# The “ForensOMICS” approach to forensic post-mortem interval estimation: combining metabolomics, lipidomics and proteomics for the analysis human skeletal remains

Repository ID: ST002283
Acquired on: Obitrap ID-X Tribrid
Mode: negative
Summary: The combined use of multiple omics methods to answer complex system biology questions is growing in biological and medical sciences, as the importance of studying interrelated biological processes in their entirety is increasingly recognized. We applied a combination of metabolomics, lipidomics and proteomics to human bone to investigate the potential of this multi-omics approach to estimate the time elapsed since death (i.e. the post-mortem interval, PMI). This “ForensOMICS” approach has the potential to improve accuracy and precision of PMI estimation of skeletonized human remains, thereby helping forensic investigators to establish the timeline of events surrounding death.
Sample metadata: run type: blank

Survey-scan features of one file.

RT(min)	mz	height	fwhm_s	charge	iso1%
0.07	654.808	2.2e4	3	-	-
0.08	377.243	2.5e4	4	-	-
0.13	562.896	2.1e4	4	-	-
0.14	377.243	2.3e4	2	-	-
0.14	658.768	2.0e4	7	-	-
0.15	751.407	2.0e4	4	-	-
0.19	708.525	2.1e4	8	-	-
0.23	722.794	2.1e4	6	-	-
0.24	799.426	2.1e4	5	-	-
0.24	474.851	2.1e4	8	-	-
0.25	454.805	2.2e4	4	-	-
0.25	406.305	2.2e4	12	-	-
0.25	780.563	2.0e4	3	-	-
0.26	782.829	2.2e4	13	-	-
0.28	523.236	2.1e4	13	-	-
0.32	562.304	2.0e4	3	-	-
0.34	678.813	2.0e4	3	-	-
0.37	377.243	2.1e4	3	-	-
0.41	637.321	2.5e4	1	-	-
0.44	856.771	2.5e4	21	-	-
0.46	604.869	2.0e4	19	-	-
0.46	562.895	2.3e4	2	-	-
0.47	799.425	2.1e4	3	-	-
0.48	377.243	2.4e4	7	-	-
0.50	400.907	2.0e4	9	-	-
0.52	678.812	2.0e4	5	-	-
0.53	704.813	2.0e4	11	-	-
0.54	586.820	3.0e4	2	-	-
0.54	518.833	2.1e4	5	-	-
0.56	570.835	2.2e4	11	-	-
0.61	450.845	2.1e4	10	-	-
0.63	644.380	2.2e4	3	-	-
0.63	721.410	2.1e4	8	-	-
0.63	773.375	2.3e4	12	-	-
0.64	792.857	2.5e4	12	-	-
0.64	377.243	2.5e4	8	-	-
0.66	655.361	2.1e4	8	-	-
0.67	451.315	3.8e4	2	-	-
0.70	773.486	2.9e4	3	-	-
0.70	454.805	2.3e4	4	-	-
0.71	518.833	2.2e4	3	-	-
0.71	607.324	2.1e4	10	-	-
0.72	562.896	2.1e4	16	-	-
0.73	561.345	3.3e4	4	-	-
0.73	618.351	2.6e4	2	-	-
0.74	856.771	2.5e4	24	-	-
0.78	637.322	2.2e4	12	-	-
0.80	630.883	2.9e4	1	-	-
0.82	583.213	3.2e4	5	-	-
0.82	579.161	2.9e4	9	-	-
0.82	689.392	2.2e4	16	-	-
0.84	611.842	2.0e4	5	-	-
0.87	377.243	2.3e4	8	-	-
0.87	799.426	2.1e4	20	-	-
0.88	586.324	2.1e4	3	-	-
0.89	773.375	2.0e4	13	1	74
0.91	654.807	2.2e4	19	-	-
0.92	491.248	2.1e4	8	-	-
0.93	590.780	2.1e4	6	-	-
0.94	716.838	2.1e4	4	-	-
0.94	501.145	2.0e4	33	-	-
0.94	616.842	2.0e4	7	-	-
0.95	522.793	2.2e4	15	-	-
0.96	751.408	2.4e4	14	-	-
0.97	684.424	2.8e4	8	-	-
0.97	377.243	2.4e4	4	-	-
0.97	663.844	2.1e4	7	-	-
0.99	604.869	2.6e4	1	-	-
1.01	724.810	2.0e4	14	-	-
1.01	643.374	2.0e4	11	-	-
1.02	624.866	2.1e4	1	-	-
1.02	782.828	2.3e4	9	-	-
1.02	518.833	2.2e4	16	-	-
1.03	720.797	3.5e4	6	-	-
1.03	844.413	2.0e4	6	-	-
1.03	655.361	2.0e4	16	-	-
1.04	640.838	2.3e4	2	-	-
1.05	520.848	2.8e4	2	-	-
1.06	698.871	2.3e4	1	-	-
1.06	689.392	2.2e4	2	-	-
1.06	519.388	2.0e4	5	-	-
1.07	474.156	2.2e4	5	-	-
1.09	440.284	2.1e4	13	-	-
1.10	648.852	2.0e4	37	-	-
1.11	382.858	2.5e4	36	-	-
1.11	831.561	2.1e4	11	-	-
1.12	638.823	2.1e4	8	-	-
1.15	751.408	2.5e4	3	-	-
1.15	498.914	2.1e4	6	-	-
1.16	618.350	2.8e4	4	-	-
1.18	532.822	3.6e4	9	-	-
1.19	454.804	2.3e4	3	-	-
1.19	583.213	2.1e4	22	-	-
1.20	586.820	2.1e4	11	-	-
1.23	605.334	2.6e4	10	-	-
1.23	773.376	2.5e4	3	-	-
1.23	589.899	2.4e4	5	-	-
1.23	844.412	2.0e4	4	-	-
1.25	789.473	2.5e4	13	-	-
1.25	721.410	2.5e4	26	-	-
1.25	831.561	2.2e4	2	-	-
1.26	377.243	2.5e4	16	-	-
1.26	523.235	2.3e4	7	-	-
1.26	762.454	2.0e4	2	-	-
1.26	607.324	2.0e4	10	-	-
1.28	610.826	2.1e4	11	-	-
1.29	782.829	2.7e4	10	-	-
1.30	704.812	2.1e4	3	-	-
1.30	522.792	2.3e4	2	-	-
1.33	856.771	2.2e4	5	-	-
1.33	422.111	2.2e4	3	-	-
1.38	762.454	2.4e4	3	-	-
1.40	384.873	2.2e4	10	-	-
1.43	730.328	3.1e4	7	-	-
1.43	656.822	2.3e4	3	-	-
1.43	518.833	2.1e4	4	-	-
1.44	795.591	2.4e4	3	-	-
1.44	637.322	2.4e4	5	-	-
1.44	377.243	2.4e4	10	-	-
1.44	595.856	2.1e4	4	-	-
1.45	655.361	2.2e4	12	-	-
1.46	413.123	2.9e4	5	-	-
1.46	494.151	2.8e4	8	-	-
1.46	579.161	2.5e4	11	-	-
1.50	562.304	2.2e4	2	-	-
1.50	489.285	3.1e4	6	-	-
1.50	722.406	2.2e4	3	-	-
1.51	370.075	3.5e4	2	-	-
1.51	561.345	3.4e4	1	-	-
1.51	407.167	2.1e4	1	-	-
1.53	673.229	3.0e4	4	-	-
1.53	530.098	4.0e4	3	-	-
1.53	449.168	3.9e4	2	-	-
1.53	528.099	3.8e4	3	-	-
1.53	489.123	2.9e4	3	-	-
1.53	497.122	2.4e4	2	-	-
1.53	525.100	2.3e4	3	-	-
1.54	527.097	3.3e4	2	-	-
1.54	493.121	2.8e4	2	-	-
1.54	414.193	2.3e4	4	-	-
1.54	738.390	2.3e4	3	-	-
1.54	494.122	2.2e4	4	-	-
1.54	586.325	2.1e4	8	-	-
1.54	511.216	4.1e4	5	-	-
1.54	627.154	2.7e4	5	-	-
1.54	371.133	2.7e4	4	-	-
1.54	574.212	2.3e4	3	-	-
1.54	411.127	2.2e4	5	-	-
1.54	403.159	2.2e4	7	-	-
1.54	682.508	2.2e4	2	-	-
1.55	681.505	3.1e4	3	-	-
1.55	473.144	3.0e4	5	-	-
1.55	708.525	2.4e4	10	-	-
1.55	491.121	2.4e4	3	-	-
1.55	390.052	2.1e4	1	-	-
1.55	357.081	4.1e4	4	-	-
1.55	391.014	3.2e4	4	-	-
1.55	425.122	3.2e4	5	-	-
1.55	377.144	2.7e4	5	-	-
1.55	601.320	2.5e4	4	-	-
1.55	429.081	2.4e4	5	-	-
1.55	424.144	2.2e4	3	-	-
1.55	399.164	2.2e4	5	-	-
1.55	512.869	2.4e4	2	-	-
1.55	353.083	2.2e4	4	-	-
1.55	626.154	2.1e4	3	-	-
1.56	387.164	2.7e4	5	-	-
1.56	512.981	2.5e4	6	-	-
1.56	379.032	2.3e4	5	-	-
1.56	361.113	2.6e4	3	-	-
1.56	383.097	2.6e4	4	-	-
1.56	468.186	2.5e4	4	-	-
1.56	396.113	2.4e4	5	-	-
1.57	359.097	3.0e4	3	-	-
1.57	398.101	2.9e4	3	-	-
1.57	369.049	2.5e4	5	-	-
1.57	406.061	2.5e4	4	-	-
1.57	397.074	2.3e4	4	-	-
1.57	486.055	3.9e4	3	-	-
1.57	386.870	3.4e4	4	-	-
1.57	359.133	3.1e4	5	-	-
1.57	458.155	2.9e4	3	-	-
1.57	378.961	2.5e4	2	-	-
1.57	375.164	2.3e4	5	-	-
1.57	559.306	2.0e4	13	-	-
1.57	495.222	3.6e4	4	-	-
1.57	357.118	3.1e4	4	-	-
1.57	401.180	3.1e4	3	-	-
1.57	439.159	3.0e4	6	-	-
1.57	543.178	2.9e4	4	-	-
1.57	551.178	2.4e4	2	-	-
1.57	454.148	2.2e4	1	-	-
1.57	426.035	2.1e4	3	-	-
1.57	413.265	2.0e4	6	-	-
1.58	410.165	3.1e4	5	-	-
1.58	434.095	2.5e4	5	-	-
1.58	549.177	2.8e4	2	-	-
1.58	626.768	2.7e4	3	-	-
1.58	364.126	2.5e4	4	-	-
1.58	381.130	2.4e4	4	-	-
